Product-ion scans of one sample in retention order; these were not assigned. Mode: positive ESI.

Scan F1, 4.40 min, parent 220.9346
BEGIN PEAKS
(90.9772) 100.0
(91.0555) 7.6
(119.0493) 46.7
(133.1027) 4.5
(135.0458) 17.1
(163.0415) 22.4
(163.0775) 19.1
(174.9869) 4.8
(175.0302) 5.9
(178.1252) 35.1
(205.1248) 4.1
(209.8581) 4.2
END PEAKS

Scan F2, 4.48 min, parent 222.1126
BEGIN PEAKS
(91.0558) 14.0
(93.0716) 19.6
(107.0871) 6.4
(113.9654) 20.8
(119.0510) 35.8
(121.0663) 13.7
(131.9755) 6.1
(135.0461) 7.0
(137.9655) 7.1
(141.9592) 10.0
(149.0256) 100.0
(155.9771) 42.8
(156.9849) 18.5
(159.9717) 22.3
(163.0410) 13.5
(165.0551) 24.7
(174.9955) 8.2
(177.0573) 17.8
(177.9593) 31.3
(178.1253) 29.0
(200.9760) 52.0
(222.1163) 72.2
END PEAKS

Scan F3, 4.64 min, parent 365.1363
BEGIN PEAKS
(76.0367) 5.7
(90.9779) 11.1
(123.8988) 5.8
(181.0109) 5.7
(327.7379) 6.0
(338.1719) 6.4
(361.4078) 6.3
(365.1365) 100.0
END PEAKS

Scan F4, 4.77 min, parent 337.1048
BEGIN PEAKS
(90.9787) 1.2
(135.0043) 1.9
(136.0663) 1.3
(149.0728) 7.4
(179.0727) 1.3
(188.8665) 1.2
(280.1861) 1.5
(296.1549) 2.5
(337.1042) 100.0
END PEAKS

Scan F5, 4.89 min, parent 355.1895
BEGIN PEAKS
(89.0611) 5.6
(90.9771) 55.7
(95.9763) 5.7
(123.1182) 6.2
(158.9661) 6.6
(163.0767) 9.5
(164.0843) 10.9
(191.1089) 21.9
(220.9348) 43.1
(257.0817) 6.8
(281.1214) 27.2
(282.1254) 6.5
(285.1158) 20.3
(287.1622) 5.7
(288.9273) 8.4
(289.1768) 7.7
(299.1274) 51.5
(300.1349) 11.7
(308.9052) 28.9
(309.9042) 6.9
(350.6920) 6.6
(355.1899) 100.0
END PEAKS

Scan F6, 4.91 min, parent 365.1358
BEGIN PEAKS
(90.9780) 8.6
(106.0607) 5.2
(320.2982) 13.5
(365.1354) 100.0
END PEAKS

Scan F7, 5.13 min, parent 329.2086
BEGIN PEAKS
(83.0873) 2.5
(91.0554) 2.8
(95.0867) 3.7
(105.0346) 3.3
(124.0887) 24.8
(135.0815) 2.9
(149.0597) 60.6
(165.1160) 13.5
(171.0160) 9.3
(207.1243) 31.7
(239.1150) 3.6
(269.2693) 2.6
(285.1895) 14.5
(295.2296) 4.5
(307.2167) 2.7
(329.2080) 100.0
END PEAKS

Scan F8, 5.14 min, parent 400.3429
BEGIN PEAKS
(129.0560) 4.6
(172.1332) 100.0
(173.1393) 9.9
(283.2684) 11.5
(284.2588) 54.7
(285.2664) 12.6
(296.2938) 30.2
(297.3029) 13.2
(400.3416) 80.7
END PEAKS

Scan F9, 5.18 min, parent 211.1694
BEGIN PEAKS
(81.0705) 37.1
(83.0861) 34.4
(85.0290) 100.0
(88.0771) 14.8
(91.0557) 22.6
(95.0860) 56.6
(97.1017) 32.8
(98.9846) 23.8
(99.0445) 38.1
(105.0338) 43.8
(107.0872) 17.6
(109.1015) 51.0
(121.1013) 22.4
(123.0818) 15.3
(123.1170) 25.6
(125.0979) 15.5
(135.1185) 18.5
(149.0597) 44.3
(165.1660) 14.6
(177.1637) 23.8
(193.1588) 21.9
(211.1725) 85.4
END PEAKS

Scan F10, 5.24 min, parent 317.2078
BEGIN PEAKS
(81.0712) 1.9
(95.0867) 1.9
(106.0875) 1.7
(107.0867) 3.0
(109.1025) 2.2
(119.0867) 2.2
(121.1025) 2.0
(149.0609) 2.5
(161.1336) 2.1
(175.1147) 1.7
(188.8343) 1.5
(217.1248) 2.2
(241.1614) 1.7
(259.1723) 2.6
(271.1710) 6.4
(271.2083) 2.8
(273.1904) 3.9
(273.2227) 2.5
(299.2043) 3.0
(301.1851) 2.2
(301.2183) 2.4
(317.2070) 100.0
END PEAKS

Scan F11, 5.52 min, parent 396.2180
BEGIN PEAKS
(309.1553) 7.2
(327.1646) 5.9
(335.1666) 37.0
(336.1770) 8.5
(337.1821) 100.0
(338.1850) 28.7
(353.1837) 7.6
(355.1923) 84.5
(356.2027) 20.2
(373.1963) 7.1
END PEAKS

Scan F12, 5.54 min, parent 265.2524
BEGIN PEAKS
(81.0705) 67.9
(83.0861) 62.8
(85.0653) 13.4
(85.1025) 12.7
(93.0713) 21.5
(95.0860) 100.0
(97.1016) 66.5
(98.9846) 40.1
(107.0859) 25.8
(109.1015) 69.4
(111.1183) 26.4
(121.1014) 49.2
(123.1169) 42.7
(131.0339) 14.3
(135.1168) 43.7
(137.1323) 18.0
(149.1324) 33.8
(151.1486) 15.5
(163.1480) 20.8
(191.1799) 13.1
(225.1279) 24.9
(247.2418) 62.9
END PEAKS

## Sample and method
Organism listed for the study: Homo sapiens
MS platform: Q Exactive
Study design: Swabs were taken from the skin of three volunteers and from surfaces of a car to map the chemistry of human habitats. The design compares body sites and car surfaces, with blanks as controls.
Preparation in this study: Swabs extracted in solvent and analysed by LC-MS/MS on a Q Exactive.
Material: car surface swab
Study: MS Group 3 through 3
